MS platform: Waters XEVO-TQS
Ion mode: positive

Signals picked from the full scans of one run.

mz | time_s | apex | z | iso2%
144.856 | 537 | 1.2e7 | - | -
57.105 | 537 | 1.1e7 | - | -
97.300 | 537 | 1.1e7 | - | -
122.646 | 537 | 1.1e7 | - | -
94.804 | 538 | 1.9e7 | - | -
528.246 | 538 | 1.3e7 | - | -
120.662 | 538 | 1.2e7 | - | -
80.594 | 538 | 1.1e7 | - | -
120.918 | 539 | 1.2e7 | - | -
281.955 | 539 | 1.1e7 | - | -
83.027 | 540 | 1.4e7 | - | -
176.986 | 540 | 1.4e7 | - | -
117.461 | 540 | 1.2e7 | - | -
88.659 | 541 | 1.2e7 | - | -
134.871 | 541 | 1.1e7 | - | -
688.259 | 542 | 1.4e7 | - | -
68.561 | 542 | 1.2e7 | - | -
177.178 | 542 | 1.1e7 | - | -
173.786 | 542 | 1.1e7 | - | -
687.939 | 542 | 1.1e7 | - | -
282.147 | 542 | 1.1e7 | - | -
130.006 | 542 | 1.1e7 | - | -
674.434 | 543 | 1.3e8 | - | -
135.639 | 543 | 1.3e8 | - | -
108.885 | 543 | 1.4e7 | - | -
437.103 | 543 | 1.3e7 | - | -
436.847 | 543 | 1.2e7 | - | -
82.643 | 543 | 1.2e7 | - | -
135.127 | 543 | 1.2e7 | - | -
175.002 | 543 | 1.2e7 | - | -
179.098 | 543 | 1.1e7 | - | -
68.946 | 544 | 1.5e7 | - | -
68.689 | 544 | 1.5e7 | - | -
68.754 | 544 | 1.5e7 | - | -
69.074 | 544 | 1.4e7 | - | -
278.498 | 544 | 1.4e7 | - | -
162.777 | 544 | 1.3e7 | - | -
191.003 | 544 | 1.1e7 | - | -
214.493 | 544 | 1.1e7 | - | -
97.172 | 545 | 1.6e7 | - | -
527.990 | 545 | 1.5e7 | - | -
121.110 | 545 | 1.4e7 | - | -
69.202 | 545 | 1.3e7 | - | -
673.730 | 546 | 1.3e8 | - | -
96.980 | 546 | 1.7e7 | - | -
69.138 | 546 | 1.5e7 | - | -
134.807 | 546 | 1.4e7 | - | -
122.838 | 546 | 1.3e7 | - | -
81.234 | 546 | 1.3e7 | - | -
144.728 | 546 | 1.2e7 | - | -
135.831 | 547 | 1.3e8 | - | -
136.023 | 547 | 1.3e8 | - | -
135.959 | 547 | 1.3e8 | - | -
135.895 | 547 | 1.3e8 | - | -
674.498 | 547 | 1.3e8 | - | -
136.087 | 547 | 1.3e8 | - | -
136.151 | 547 | 1.3e8 | - | -
133.143 | 547 | 1.8e7 | - | -
132.567 | 547 | 1.4e7 | - | -
122.774 | 547 | 1.4e7 | - | -
436.975 | 547 | 1.3e7 | - | -
125.078 | 547 | 1.3e7 | - | -
527.734 | 547 | 1.2e7 | - | -
178.842 | 547 | 1.1e7 | - | -
163.161 | 548 | 1.2e7 | - | -
162.969 | 548 | 1.2e7 | - | -
436.911 | 548 | 1.1e7 | - | -
149.080 | 549 | 2.7e7 | - | -
149.016 | 549 | 2.5e7 | - | -
630.782 | 549 | 1.7e7 | - | -
121.174 | 549 | 1.4e7 | - | -
267.361 | 549 | 1.2e7 | - | -
135.767 | 550 | 1.3e8 | - | -
118.229 | 550 | 2.4e7 | - | -
133.015 | 550 | 1.8e7 | - | -
109.205 | 550 | 1.4e7 | - | -
135.191 | 550 | 1.3e7 | - | -
122.006 | 550 | 1.1e7 | - | -
163.097 | 550 | 1.1e7 | - | -
96.916 | 551 | 1.6e7 | - | -
95.316 | 551 | 1.1e7 | - | -
528.182 | 552 | 1.4e7 | - | -
70.674 | 552 | 1.3e7 | - | -
282.147 | 552 | 1.2e7 | - | -
146.904 | 553 | 1.7e7 | - | -
122.966 | 553 | 1.6e7 | - | -
96.788 | 553 | 1.5e7 | - | -
120.790 | 553 | 1.4e7 | - | -
120.726 | 553 | 1.2e7 | - | -
703.684 | 553 | 1.1e7 | - | -
674.498 | 554 | 1.3e8 | - | -
674.434 | 554 | 1.3e8 | - | -
163.033 | 554 | 1.2e7 | - | -
150.744 | 554 | 1.2e7 | - | -
124.886 | 554 | 1.2e7 | - | -
778.122 | 554 | 1.1e7 | - | -
278.818 | 555 | 2.1e7 | - | -
278.562 | 555 | 1.6e7 | - | -
437.039 | 555 | 1.4e7 | - | -
695.172 | 555 | 1.3e7 | - | -
